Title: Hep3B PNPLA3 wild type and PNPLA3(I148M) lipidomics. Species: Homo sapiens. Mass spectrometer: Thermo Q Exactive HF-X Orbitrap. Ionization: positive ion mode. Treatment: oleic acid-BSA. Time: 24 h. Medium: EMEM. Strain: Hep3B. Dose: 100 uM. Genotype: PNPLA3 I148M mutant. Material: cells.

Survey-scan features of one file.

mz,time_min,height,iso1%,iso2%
940.7965,18.53,7.3e6,74,-
992.7697,18.53,2.7e6,92,-
945.7530,18.53,2.1e6,63,-
880.7173,18.53,1.5e6,-,-
846.6631,18.53,9.2e5,-,-
383.3306,18.55,5.7e6,26,-
1351.3735,18.55,8.5e5,123,100
741.6170,18.55,5.6e5,-,-
603.5345,18.56,2.3e6,-,-
367.3358,18.56,2.1e6,29,-
1428.9900,18.56,1.8e6,82,44
575.5030,18.56,1.4e6,39,-
894.7384,18.56,7.6e5,-,-
923.7666,18.58,5.5e6,68,20
945.8228,18.58,3.0e6,-,-
883.7755,18.58,2.3e6,69,23
601.5186,18.58,1.9e6,39,-
939.7389,18.58,1.4e6,-,-
857.7593,18.58,1.1e6,74,27
913.7227,18.58,8.5e5,59,-
947.8245,18.58,7.1e5,68,-
897.7504,18.59,3.8e6,48,18
866.7770,18.59,2.2e6,52,16
658.6470,18.59,1.0e6,45,-
680.7025,18.59,7.8e5,-,-
1018.7860,18.59,7.5e5,90,38
862.7488,18.61,3.1e6,62,-
836.7327,18.61,1.7e6,56,-
811.6214,18.62,7.3e5,65,31
804.6821,18.64,1.5e6,51,-
796.6505,18.64,1.2e6,28,-
802.6946,18.64,6.9e5,55,-
1390.9750,18.65,2.5e6,84,37
921.6944,18.65,2.3e6,59,-
700.6586,18.65,1.5e6,-,-
937.6688,18.65,9.1e5,75,39
384.3244,18.65,6.2e5,-,-
678.6757,18.67,4.2e6,45,9
660.6651,18.67,2.8e6,49,-
890.7247,18.67,2.0e6,57,-
1455.0052,18.67,1.8e6,88,49
872.7153,18.67,1.5e6,61,-
864.7645,18.68,7.3e6,59,-
947.7104,18.68,3.7e6,73,22
963.6840,18.68,1.2e6,69,31
1517.0229,18.68,8.5e5,92,-
998.7813,18.68,6.8e5,78,-
911.7088,18.70,1.1e6,-,-
962.7790,18.70,9.1e5,71,-
995.8432,18.70,6.1e5,-,-
795.6467,18.71,2.3e6,-,-
966.8113,18.71,2.1e6,-,-
663.5714,18.71,5.7e5,-,-
916.7954,18.73,6.3e6,92,-
967.8174,18.73,3.2e6,-,-
369.3513,18.73,3.1e6,28,-
922.7511,18.73,2.3e6,-,-
1399.9634,18.73,2.2e6,78,33
973.7252,18.73,1.8e6,66,-
1421.9417,18.73,1.0e6,92,-
871.6782,18.74,7.0e6,45,-
845.6625,18.74,4.0e6,57,-
887.6520,18.74,2.5e6,58,-
752.6757,18.74,1.7e6,-,-
861.6375,18.74,1.6e6,55,-
915.7825,18.74,1.4e6,-,-
730.6146,18.74,8.7e5,47,-
726.6589,18.74,5.2e5,74,-
778.6912,18.76,2.9e6,63,15
980.7698,18.76,9.4e5,74,-
908.7716,18.76,5.5e5,-,-
954.7525,18.77,1.6e6,63,28
1519.0351,18.77,6.6e5,-,-
709.6234,18.77,5.7e5,-,-
783.6466,18.77,5.7e5,-,-
942.8104,18.79,3.6e6,83,36
753.6797,18.79,8.6e5,-,-
1331.1701,18.79,7.5e5,-,-
1493.0212,18.80,5.6e6,92,-
1425.9788,18.80,4.8e6,69,44
802.7643,18.80,9.5e5,48,-
521.4559,18.80,8.0e5,45,-
904.7955,18.80,7.8e5,86,-
1447.9563,18.81,2.0e6,92,63
367.3357,18.81,1.3e6,31,-
910.7510,18.81,7.9e5,43,-
954.7895,18.83,2.7e6,64,-
934.7849,18.83,1.0e6,53,-
790.7614,18.83,9.1e5,58,-
904.7382,18.83,8.8e5,66,-
1425.3932,18.83,8.3e5,97,85
959.7427,18.83,7.9e5,76,44
1476.9965,18.83,7.2e5,-,-
878.7788,18.83,5.6e5,70,-
621.4877,18.83,5.6e5,46,-
913.6676,18.84,3.9e6,61,30
948.7662,18.84,2.0e6,65,-
547.4716,18.84,1.2e6,37,-
928.7701,18.84,1.2e6,74,-
840.7631,18.84,1.1e6,59,-
